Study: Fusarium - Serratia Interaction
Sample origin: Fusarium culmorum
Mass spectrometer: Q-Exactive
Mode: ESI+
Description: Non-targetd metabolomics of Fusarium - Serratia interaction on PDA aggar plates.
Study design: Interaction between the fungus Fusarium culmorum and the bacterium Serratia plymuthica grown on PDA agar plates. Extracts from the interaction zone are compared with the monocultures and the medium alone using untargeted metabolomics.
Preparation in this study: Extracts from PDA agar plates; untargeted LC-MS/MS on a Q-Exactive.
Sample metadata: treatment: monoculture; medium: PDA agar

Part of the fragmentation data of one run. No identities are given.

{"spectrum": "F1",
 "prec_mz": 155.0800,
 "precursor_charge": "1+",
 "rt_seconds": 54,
 "mz_array": [95.0604, 109.0761, 113.9638, 137.0710, 155.0815],
 "intensity_array": [48, 4, 2, 100, 33]}

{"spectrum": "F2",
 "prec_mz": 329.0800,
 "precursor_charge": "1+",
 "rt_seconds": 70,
 "mz_array": [118.0863, 159.0323, 167.0317, 167.1179, 175.0279, 185.0422, 200.9849, 203.0238, 209.1270, 218.9953, 252.2170, 263.8493, 311.1584, 329.0841],
 "intensity_array": [14, 2, 57, 2, 2, 7, 19, 3, 2, 15, 2, 2, 2, 100]}

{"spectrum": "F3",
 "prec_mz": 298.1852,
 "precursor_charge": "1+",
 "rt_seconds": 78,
 "mz_array": [139.1236, 143.0317, 178.0475, 208.0597, 217.1073, 257.0461],
 "intensity_array": [30, 24, 100, 16, 61, 17]}

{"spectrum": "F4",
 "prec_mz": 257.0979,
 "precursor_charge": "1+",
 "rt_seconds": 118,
 "mz_array": [91.0548, 126.0253, 140.0688, 179.0816, 184.7817, 197.0920, 212.8615, 226.0726, 239.1028, 257.0974],
 "intensity_array": [2, 2, 7, 2, 2, 14, 2, 1, 16, 100]}

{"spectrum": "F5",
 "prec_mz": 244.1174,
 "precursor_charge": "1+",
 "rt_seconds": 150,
 "mz_array": [84.0809, 97.0285, 100.0757, 104.0706, 112.0757, 124.0758, 136.0760, 140.0708, 164.0705, 178.0865, 196.0968, 208.0970, 226.1076, 244.1164],
 "intensity_array": [5, 13, 50, 3, 27, 3, 4, 3, 4, 3, 20, 50, 33, 100]}

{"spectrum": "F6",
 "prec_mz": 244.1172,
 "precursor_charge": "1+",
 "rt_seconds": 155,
 "mz_array": [84.0810, 97.0285, 100.0758, 104.0706, 112.0758, 115.0865, 136.0755, 140.0708, 164.0705, 196.0969, 208.0970, 212.1032, 226.1076, 244.1162],
 "intensity_array": [5, 17, 52, 3, 30, 3, 5, 3, 4, 23, 49, 3, 39, 100]}

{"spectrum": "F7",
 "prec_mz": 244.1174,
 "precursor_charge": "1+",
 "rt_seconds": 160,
 "mz_array": [84.0810, 97.0285, 100.0757, 104.0707, 112.0757, 136.0757, 140.0697, 152.1059, 164.0708, 196.0968, 198.1221, 208.0970, 226.1077, 244.1166],
 "intensity_array": [7, 19, 57, 3, 29, 5, 2, 2, 3, 25, 2, 44, 40, 100]}

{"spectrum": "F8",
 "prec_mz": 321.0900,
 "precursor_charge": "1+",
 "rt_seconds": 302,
 "mz_array": [98.9755, 116.9861, 134.9966, 143.0014, 158.9965, 162.9915, 170.9968, 177.0082, 189.0074, 191.0592, 215.0597, 233.0700, 293.0893, 311.1010],
 "intensity_array": [100, 60, 11, 9, 27, 11, 38, 12, 13, 24, 40, 22, 49, 22]}

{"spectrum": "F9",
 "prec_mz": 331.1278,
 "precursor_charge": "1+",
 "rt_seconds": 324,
 "mz_array": [169.0761, 241.0972, 288.9677, 313.1183, 331.1288],
 "intensity_array": [37, 9, 2, 10, 100]}

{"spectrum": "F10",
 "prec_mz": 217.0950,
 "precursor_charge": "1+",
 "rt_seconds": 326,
 "mz_array": [80.0496, 97.0764, 139.0867, 144.0806, 217.0964],
 "intensity_array": [6, 7, 11, 27, 100]}

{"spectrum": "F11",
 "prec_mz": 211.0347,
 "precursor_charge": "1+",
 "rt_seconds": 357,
 "mz_array": [80.9481, 128.9510, 151.0865, 193.0971, 211.0344],
 "intensity_array": [4, 3, 32, 4, 100]}

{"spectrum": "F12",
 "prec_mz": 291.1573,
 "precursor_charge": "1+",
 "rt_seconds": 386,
 "mz_array": [109.1283, 175.0860, 193.0975, 245.0741, 266.1367, 273.0692, 291.1570],
 "intensity_array": [2, 2, 4, 3, 2, 2, 100]}
